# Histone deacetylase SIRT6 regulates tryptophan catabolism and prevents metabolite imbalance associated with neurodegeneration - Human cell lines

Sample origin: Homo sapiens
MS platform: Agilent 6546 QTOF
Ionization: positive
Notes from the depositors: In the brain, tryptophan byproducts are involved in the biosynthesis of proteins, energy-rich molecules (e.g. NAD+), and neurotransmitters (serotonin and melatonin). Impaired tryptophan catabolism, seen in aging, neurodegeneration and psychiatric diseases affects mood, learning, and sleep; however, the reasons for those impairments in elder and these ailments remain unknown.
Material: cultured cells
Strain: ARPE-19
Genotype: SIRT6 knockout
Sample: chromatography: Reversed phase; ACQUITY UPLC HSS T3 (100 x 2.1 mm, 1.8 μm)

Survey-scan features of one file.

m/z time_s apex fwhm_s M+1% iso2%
737.633 385 2.0e4 6 135 -
943.806 385 2.0e4 5 158 -
189.083 387 4.0e4 9 - -
352.197 387 1.9e4 5 - -
245.050 387 1.7e4 8 - -
983.176 387 1.6e4 5 152 -
132.080 388 1.1e5 6 11 -
435.259 388 1.0e5 4 - -
130.065 388 9.4e4 9 14 -
146.060 388 9.3e4 6 10 -
810.132 388 9.1e4 23 29 11
443.195 388 7.3e4 8 24 -
765.002 388 4.6e4 9 33 -
144.080 388 4.2e4 6 - -
204.088 388 4.1e4 6 22 -
180.136 388 4.1e4 5 - -
667.194 388 4.1e4 6 - -
221.092 388 4.0e4 6 - -
364.186 388 3.9e4 5 - -
969.092 388 3.5e4 6 54 -
359.264 388 3.4e4 5 - -
157.076 388 3.2e4 8 - -
160.075 388 3.1e4 6 - -
407.170 388 2.9e4 8 28 -
118.065 388 2.6e4 6 - -
205.372 388 2.4e4 6 - -
237.086 388 2.1e4 8 - -
346.154 388 2.1e4 6 - -
916.180 388 2.0e4 5 - -
203.081 388 1.9e4 6 - -
514.202 388 1.8e4 8 - -
170.060 388 1.8e4 6 - -
841.323 388 1.6e4 6 - -
217.154 389 1.1e5 6 13 -
160.096 389 9.4e4 10 8 -
182.079 389 6.0e4 11 - -
364.222 389 4.6e4 5 - -
143.072 389 2.1e4 6 - -
205.391 389 2.0e4 6 - -
253.152 389 1.7e4 6 - -
631.307 389 1.6e4 5 - -
555.587 390 4.6e4 5 81 -
453.150 390 4.5e4 9 27 -
832.877 390 4.0e4 5 88 -
698.385 390 3.7e4 11 46 -
421.711 390 2.3e4 6 - -
160.133 390 2.3e4 6 - -
417.906 390 2.1e4 5 - -
182.115 390 2.0e4 6 - -
626.355 390 1.9e4 5 - -
344.253 390 1.8e4 5 - -
472.238 390 1.8e4 9 - -
273.181 390 1.6e4 5 - -
345.151 390 1.6e4 11 - -
734.073 390 1.6e4 8 31 -
197.128 392 9.8e4 6 - -
115.087 392 9.2e4 8 - -
340.162 392 7.6e4 5 23 -
153.578 392 3.3e4 5 - -
127.039 392 3.1e4 11 - -
283.126 392 3.0e4 6 - -
679.221 392 2.8e4 9 36 -
204.060 393 1.3e5 6 - -
194.032 393 1.1e5 5 - -
246.126 393 9.2e4 6 12 -
80.948 393 7.2e4 10 - -
196.029 393 4.6e4 5 - -
96.081 393 4.5e4 6 - -
117.549 393 4.5e4 8 - -
327.099 393 3.9e4 5 - -
424.210 393 3.7e4 5 - -
250.171 393 3.2e4 5 - -
255.042 393 3.2e4 6 - -
832.113 393 3.0e4 30 37 -
125.535 393 2.7e4 6 - -
82.945 393 2.6e4 9 - -
408.233 393 2.5e4 5 - -
369.212 393 2.3e4 13 - -
114.297 393 2.3e4 5 - -
311.127 393 2.1e4 5 - -
114.326 393 2.0e4 5 - -
223.092 393 1.9e4 5 - -
854.095 393 1.9e4 11 - -
109.560 393 1.8e4 6 - -
245.186 393 1.8e4 9 - -
239.070 393 1.7e4 8 - -
69.070 393 1.7e4 6 - -
808.372 394 3.9e4 5 134 -
380.111 394 2.6e4 5 - -
231.120 394 2.4e4 5 - -
439.675 394 2.2e4 6 57 -
510.193 394 2.2e4 11 65 -
174.123 394 1.7e4 9 - -
102.091 395 9.2e4 6 - -
606.781 395 7.4e4 5 - -
498.769 395 7.1e4 5 - -
604.256 395 7.1e4 5 61 -
606.531 395 6.4e4 5 79 -
419.231 395 4.6e4 5 23 -
340.464 395 3.9e4 6 45 -
995.026 395 3.9e4 5 97 -
607.283 395 2.3e4 5 - -
536.270 395 2.3e4 6 - -
227.558 397 1.4e5 5 25 -
454.109 397 8.3e4 5 23 -
625.297 397 3.2e4 5 57 -
432.025 397 1.9e4 15 - -
263.142 398 1.4e5 6 16 -
508.002 398 1.3e5 19 14 -
996.903 398 4.1e4 5 - -
623.316 398 3.3e4 6 - -
317.145 398 2.5e4 10 - -
172.956 398 1.7e4 15 - -
530.244 398 1.7e4 6 - -
712.219 399 1.3e5 6 - -
830.754 399 1.3e5 6 77 -
140.068 399 1.3e5 16 6 -
712.362 399 1.3e5 6 10 -
295.128 399 1.2e5 6 15 -
712.505 399 1.0e5 6 - -
494.714 399 1.0e5 5 48 -
712.075 399 1.0e5 5 - -
830.586 399 9.8e4 6 136 -
712.648 399 6.8e4 6 - -
988.419 399 6.8e4 5 47 -
249.086 399 5.5e4 5 - -
830.419 399 3.8e4 5 - -
996.702 399 3.8e4 6 - -
505.704 399 3.6e4 5 - -
711.932 399 3.6e4 5 - -
996.502 399 3.4e4 5 - -
997.104 399 3.3e4 5 - -
712.791 399 3.2e4 6 - -
623.442 399 2.9e4 5 - -
541.344 399 2.5e4 5 - -
623.192 399 2.3e4 5 - -
623.567 399 2.1e4 5 - -
403.217 399 2.0e4 5 - -
997.304 399 1.8e4 5 - -
339.663 399 1.7e4 5 - -
277.118 399 1.6e4 6 - -
283.175 400 1.3e5 5 - -
516.317 400 6.9e4 6 32 -
321.130 400 5.7e4 5 - -
258.662 400 5.7e4 8 31 -
437.728 400 4.1e4 6 52 -
679.778 400 2.3e4 5 - -
608.297 400 2.2e4 5 88 -
512.270 400 1.8e4 9 - -
793.075 400 1.7e4 5 - -
679.921 400 1.6e4 6 103 -
430.229 402 8.4e4 6 41 -
556.279 402 8.4e4 5 - -
281.113 402 7.5e4 13 17 -
405.569 402 6.4e4 16 31 -
261.130 402 4.2e4 20 - -
286.139 402 3.8e4 5 - -
552.230 402 3.3e4 5 - -
398.223 402 3.0e4 8 41 -
795.438 402 2.2e4 8 54 -
680.452 402 1.9e4 5 - -
267.133 402 1.7e4 10 - -
695.347 403 1.1e5 5 48 -
556.479 403 1.1e5 5 - -
556.680 403 1.0e5 5 - -
830.126 403 9.0e4 6 35 -
695.097 403 8.6e4 5 112 -
797.153 403 5.8e4 5 65 -
420.544 403 5.6e4 6 38 -
412.558 403 5.3e4 6 36 -
556.880 403 5.1e4 6 - -
393.585 403 5.1e4 6 34 -
230.024 403 3.6e4 5 - -
174.058 403 3.3e4 6 - -
404.571 403 2.9e4 5 47 -
824.114 403 2.4e4 6 37 -
144.065 403 2.4e4 6 - -
926.459 403 2.3e4 5 132 -
557.081 403 2.1e4 5 - -
673.537 403 2.0e4 5 - -
680.852 403 1.8e4 6 - -
680.652 403 1.8e4 5 - -
150.058 403 1.6e4 8 - -
826.260 404 1.4e5 6 83 -
279.685 404 1.3e5 6 39 -
708.224 404 1.2e5 6 - -
708.653 404 1.2e5 6 - -
826.093 404 1.0e5 6 141 -
708.796 404 7.0e4 6 - -
224.091 404 6.6e4 6 - -
708.080 404 4.9e4 6 - -
619.947 404 4.7e4 6 - -
825.925 404 4.6e4 6 - -
991.510 404 4.3e4 6 - -
991.309 404 4.1e4 6 - -
708.940 404 3.9e4 6 - -
620.072 404 3.6e4 6 - -
703.932 404 3.6e4 5 - -
704.075 404 3.2e4 5 - -
821.086 404 3.0e4 6 83 -
